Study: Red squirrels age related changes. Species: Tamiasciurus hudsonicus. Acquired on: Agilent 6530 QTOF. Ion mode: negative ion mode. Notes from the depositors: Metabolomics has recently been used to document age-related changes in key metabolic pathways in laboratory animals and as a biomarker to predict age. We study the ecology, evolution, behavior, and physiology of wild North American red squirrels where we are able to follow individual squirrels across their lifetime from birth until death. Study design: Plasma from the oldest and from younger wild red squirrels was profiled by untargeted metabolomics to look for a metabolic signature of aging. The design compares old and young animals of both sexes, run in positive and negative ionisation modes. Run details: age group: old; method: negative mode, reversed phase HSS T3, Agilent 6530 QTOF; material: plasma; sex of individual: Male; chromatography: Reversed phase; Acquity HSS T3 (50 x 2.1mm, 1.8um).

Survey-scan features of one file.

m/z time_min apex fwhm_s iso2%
756.548 26.13 6.7e3 7 20
818.628 26.13 2.4e3 6 -
828.652 26.13 2.1e3 6 -
861.547 26.13 1.6e3 5 -
164.922 26.13 1.6e3 3 -
914.603 26.13 1.9e3 15 -
820.618 26.13 1.4e3 3 -
242.943 26.13 1.3e3 49 -
102.953 26.16 2.1e3 17 -
778.577 26.16 1.7e3 7 -
754.575 26.19 6.2e3 10 -
465.304 26.19 3.4e3 24 -
860.597 26.20 1.5e3 3 -
226.977 26.20 1.5e3 18 -
822.566 26.21 2.3e3 11 -
717.440 26.21 2.1e3 6 34
778.360 26.21 1.6e3 7 106
812.566 26.23 2.6e3 6 30
704.557 26.24 1.4e3 8 -
860.585 26.24 1.3e3 3 -
792.611 26.25 2.6e3 7 -
159.948 26.26 1.6e3 8 -
859.625 26.26 1.4e3 4 -
844.652 26.27 3.1e3 7 -
846.625 26.28 4.5e3 8 -
940.615 26.28 1.6e3 6 -
857.665 26.28 1.3e3 7 -
728.560 26.28 6.4e3 6 18
173.957 26.28 3.2e3 9 -
884.633 26.28 2.7e3 9 -
796.554 26.28 2.2e3 7 20
860.562 26.28 1.4e3 4 -
885.612 26.29 1.8e3 5 -
782.563 26.30 2.9e3 6 -
848.623 26.30 1.5e3 9 -
164.921 26.31 2.0e3 20 -
742.573 26.31 1.4e3 6 -
199.849 26.33 1.4e3 14 -
138.895 26.34 1.6e3 28 -
102.939 26.35 3.6e3 17 -
